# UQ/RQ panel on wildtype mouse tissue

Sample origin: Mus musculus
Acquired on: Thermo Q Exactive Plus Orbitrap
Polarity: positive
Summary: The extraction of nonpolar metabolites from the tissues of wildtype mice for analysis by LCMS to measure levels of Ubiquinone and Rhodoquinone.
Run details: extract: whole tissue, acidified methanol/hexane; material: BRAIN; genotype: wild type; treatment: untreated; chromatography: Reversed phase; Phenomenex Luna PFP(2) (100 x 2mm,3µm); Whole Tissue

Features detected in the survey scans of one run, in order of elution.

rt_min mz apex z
4.74 957.734 2.0e4 -
4.75 600.560 3.5e4 1
4.75 928.757 2.3e4 -
4.75 868.717 2.2e4 -
4.76 823.648 3.4e4 -
4.76 853.689 3.3e4 -
4.76 974.746 2.0e4 -
4.77 821.650 6.8e4 -
4.77 690.629 5.7e4 1
4.77 658.600 4.6e4 1
4.77 733.556 3.0e4 -
4.77 804.266 2.6e4 -
4.77 817.699 2.5e4 -
4.77 793.705 2.4e4 -
4.77 904.585 2.3e4 -
4.77 883.704 2.2e4 -
4.77 723.508 2.1e4 -
4.77 841.709 2.0e4 -
4.78 621.444 5.6e4 -
4.78 632.634 5.5e4 -
4.78 906.538 4.6e4 -
4.78 927.737 2.3e4 -
4.78 930.762 2.1e4 -
4.78 899.757 2.0e4 -
4.78 855.730 1.9e4 -
4.79 837.706 4.3e4 -
4.79 748.688 4.0e4 -
4.79 843.719 2.9e4 -
4.79 913.739 2.7e4 -
4.79 972.760 2.2e4 -
4.80 668.628 2.2e4 -
4.80 939.756 2.1e4 -
4.80 689.529 2.0e4 -
4.80 704.536 2.0e4 -
4.80 808.704 2.0e4 -
4.81 624.607 5.9e4 1
4.81 815.717 4.7e4 -
4.81 620.600 3.1e4 1
4.81 825.700 2.8e4 -
4.81 804.566 2.7e4 -
4.81 716.536 2.2e4 -
4.81 745.578 2.0e4 -
4.82 615.576 5.4e4 1
4.82 614.577 3.6e4 -
4.82 744.575 2.4e4 -
4.82 679.476 2.2e4 -
4.82 884.713 2.0e4 -
4.82 853.486 2.0e4 -
4.83 780.570 2.4e4 -
4.83 799.669 2.1e4 -
4.84 636.646 3.3e4 -
4.84 672.626 3.1e4 1
4.84 651.548 2.0e4 -
4.85 790.648 4.8e4 -
4.85 842.706 4.4e4 -
4.85 770.571 3.0e4 -
4.85 743.588 2.1e4 -
4.85 838.703 2.0e4 -
4.86 704.643 5.6e4 1
4.86 792.540 4.0e4 -
4.86 858.694 3.4e4 -
4.86 863.645 3.2e4 -
4.86 968.655 2.3e4 -
4.86 922.761 2.2e4 -
4.87 836.527 4.0e4 -
4.87 856.735 2.4e4 -
4.88 815.689 3.1e4 -
4.88 919.730 2.3e4 -
4.88 717.556 2.0e4 -
4.90 902.705 2.7e4 -
4.90 858.677 2.3e4 -
4.90 727.410 2.0e4 -
4.91 628.596 4.5e4 1
4.91 798.533 3.6e4 -
4.91 607.529 3.5e4 -
4.92 998.288 6.3e4 1
4.92 686.638 3.2e4 -
4.92 864.487 2.2e4 -
4.92 917.711 2.1e4 -
4.93 913.727 3.2e4 -
4.93 856.709 2.2e4 -
4.94 912.725 3.1e4 -
4.94 943.752 2.4e4 -
4.94 634.623 2.2e4 -
4.94 679.487 2.2e4 -
4.94 718.658 2.1e4 -
4.95 792.546 4.2e4 -
4.95 615.583 3.8e4 -
4.95 653.641 3.7e4 1
4.95 608.603 3.5e4 -
4.95 780.579 3.0e4 -
4.95 649.448 2.6e4 -
4.95 757.586 2.4e4 -
4.95 842.712 2.4e4 -
4.95 868.721 2.0e4 -
4.96 849.665 3.3e4 -
4.96 609.603 3.0e4 -
4.97 824.682 2.2e4 -
4.98 845.510 4.5e4 -
4.98 613.625 3.8e4 -
